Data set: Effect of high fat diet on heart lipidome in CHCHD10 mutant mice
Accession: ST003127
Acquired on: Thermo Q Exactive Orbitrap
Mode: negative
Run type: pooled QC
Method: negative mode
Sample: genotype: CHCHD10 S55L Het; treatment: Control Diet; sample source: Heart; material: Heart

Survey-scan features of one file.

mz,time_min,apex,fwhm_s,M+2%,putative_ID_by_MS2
624.5571,21.09,4.8e6,10,-,C38H74NO5-
804.5922,21.09,1.8e6,10,-,
798.6023,21.09,1.1e6,11,14,PE 40:2; C45H86NO8P [M-H]-
746.5707,21.12,6.0e6,9,12,
772.5862,21.15,9.6e6,11,12,
609.5575,21.17,8.4e7,10,9,C37H73N2O4-
626.5474,21.17,2.7e7,11,9,
599.5291,21.17,8.4e6,10,32,
677.5449,21.17,2.9e6,11,9,C38H74N2NaO6-
723.5351,21.17,2.3e6,11,17,
860.6932,21.17,1.8e6,11,5,
650.5727,21.21,5.4e6,11,10,C40H76NO5-
780.5912,21.21,2.4e6,11,-,C45H84NO7P [M-H]-
854.6727,21.22,3.8e6,9,18,
667.5630,21.22,2.1e6,13,10,
871.6932,21.23,1.1e6,15,17,SM 43:2;O2; C48H95N2O6P [M+HCOO]-
833.6749,21.26,2.6e6,10,14,
845.6761,21.33,3.7e7,11,15,
828.6577,21.33,6.3e6,10,16,
913.6633,21.33,2.7e6,11,18,
862.6655,21.33,2.5e6,11,16,
818.6288,21.33,1.2e6,12,41,
835.6479,21.35,1.7e6,12,40,
806.6077,21.40,2.3e6,8,-,
820.6459,21.42,1.0e6,8,14,
1191.7820,21.56,1.5e6,21,27,
638.5728,21.57,5.3e7,9,10,
655.5630,21.57,1.9e7,10,10,
707.5939,21.57,1.1e7,9,12,
628.5442,21.57,8.9e6,10,34,
680.5753,21.57,5.2e6,9,-,
690.6039,21.59,2.9e7,10,12,C43H80NO5-
756.5910,21.62,2.7e6,10,30,
888.6700,21.62,1.4e6,11,18,PC 40:1; C48H94NO8P [M+HCOO]-
1033.7475,21.62,1.2e6,9,20,
664.5884,21.64,4.1e7,9,11,C41H78NO5-
681.5784,21.64,1.5e7,10,11,
654.5598,21.64,6.3e6,10,-,
730.5757,21.64,1.8e6,9,-,
842.6728,21.70,2.8e6,8,17,
732.5755,21.70,1.1e6,9,11,
859.6910,21.74,5.8e7,9,16,SM 42:1;O2; C47H95N2O6P [M+HCOO]-
876.6805,21.74,4.5e6,10,16,
927.6786,21.74,4.0e6,10,17,C49H97N2NaO10P-
849.6625,21.74,2.4e6,10,40,
758.6078,21.74,1.2e6,8,12,
1000.7697,21.74,1.1e6,10,23,
799.6640,21.74,1.1e6,7,-,
640.5892,21.89,1.2e6,8,10,
652.5889,21.96,1.2e7,9,10,
669.5791,21.96,6.3e6,9,10,
642.5602,21.96,2.3e6,7,32,
678.6041,22.03,2.1e7,8,11,C42H80NO5-
695.5942,22.03,8.4e6,11,12,
856.6885,22.03,5.0e6,8,16,C49H94NO10-
668.5757,22.03,3.6e6,11,-,
873.6773,22.03,1.2e6,8,22,
846.6575,22.03,1.1e6,8,42,
637.5890,22.06,2.2e7,6,9,C39H77N2O4-
654.5790,22.06,8.7e6,9,-,
627.5603,22.06,2.6e6,9,30,
873.7078,22.06,1.6e6,10,13,
1035.7637,22.06,1.2e6,16,30,
1009.7481,22.10,2.1e6,10,23,C58H106O11P-
709.6096,22.19,2.8e7,8,12,
682.5912,22.19,1.4e7,8,-,
833.6991,22.19,1.4e6,8,17,
692.6195,22.22,5.8e7,12,13,C43H82NO5-
683.5941,22.26,2.1e7,10,11,
666.6043,22.27,5.8e7,8,11,C41H80NO5-
656.5756,22.27,8.9e6,8,35,C40H79ClNO3-
807.6829,22.27,1.1e6,8,18,
1543.9631,22.28,1.5e6,9,-,
620.5961,22.29,1.2e6,8,11,
1419.9330,22.37,1.2e6,10,-,
1469.9469,22.41,2.3e6,9,-,
1445.9484,22.43,1.1e7,10,-,
1518.9480,22.46,1.4e6,8,-,
1495.9630,22.48,3.0e7,8,48,
706.6350,22.48,1.5e6,11,-,C44H84NO5-
1517.9442,22.48,1.4e6,8,-,
668.6197,22.50,2.0e6,7,10,
1037.7789,22.50,1.1e6,10,32,
1151.8103,22.51,1.0e6,6,27,
1521.9772,22.53,4.0e6,7,-,
697.6095,22.53,3.9e6,6,13,
670.5910,22.53,1.6e6,6,35,
680.6193,22.54,3.0e7,7,11,C42H82NO5-
1471.9616,22.55,1.3e7,8,-,
1395.9314,22.55,2.9e6,7,40,
1421.9483,22.57,2.0e7,7,41,
1447.9629,22.64,2.2e8,10,-,
723.4784,22.64,3.8e6,7,-,
1448.7762,22.66,1.2e6,10,-,
1473.9773,22.71,4.5e7,10,-,
1498.9804,22.71,1.1e7,9,-,
694.6348,22.77,3.0e7,7,12,C43H84NO5-
1499.9891,22.77,9.2e6,14,-,
1523.9922,22.77,1.8e6,9,59,
711.6251,22.77,1.7e6,6,16,
1435.9644,22.78,1.2e6,9,-,
1397.9473,22.79,2.9e6,9,-,
1423.9636,22.80,1.4e7,9,-,
724.4859,22.84,2.0e6,8,-,
724.9879,22.86,1.7e6,7,-,
1449.9783,22.87,1.6e8,10,-,
1475.9921,22.88,3.0e7,10,-,
708.6507,22.94,1.4e6,8,13,
1502.0037,22.95,4.1e6,12,-,
1451.9931,23.05,7.3e7,12,-,
1399.9629,23.05,2.1e6,12,-,
1425.9795,23.05,1.1e7,11,-,
1452.9971,23.07,6.2e7,11,-,
1478.0037,23.09,1.4e7,21,38,
1504.0185,23.14,1.5e6,21,-,
1455.0118,23.22,1.7e7,11,-,
1427.9950,23.22,1.3e7,11,-,
1401.9788,23.22,4.2e6,10,-,
1456.0182,23.27,7.8e6,19,-,
1481.0270,23.27,3.9e6,12,-,
692.9966,23.28,1.9e6,316,-,
1403.9946,23.39,6.3e6,10,38,
1430.0061,23.39,5.0e6,21,-,
1432.0195,23.39,1.6e6,19,-,
1431.0140,23.45,3.5e6,12,-,
1457.0277,23.46,3.5e6,14,-,
802.5616,27.51,1.3e6,3,-,
830.5925,27.51,1.2e6,3,-,C44H84NO8P [M+HCOO]-
885.5513,27.57,1.6e6,2,-,
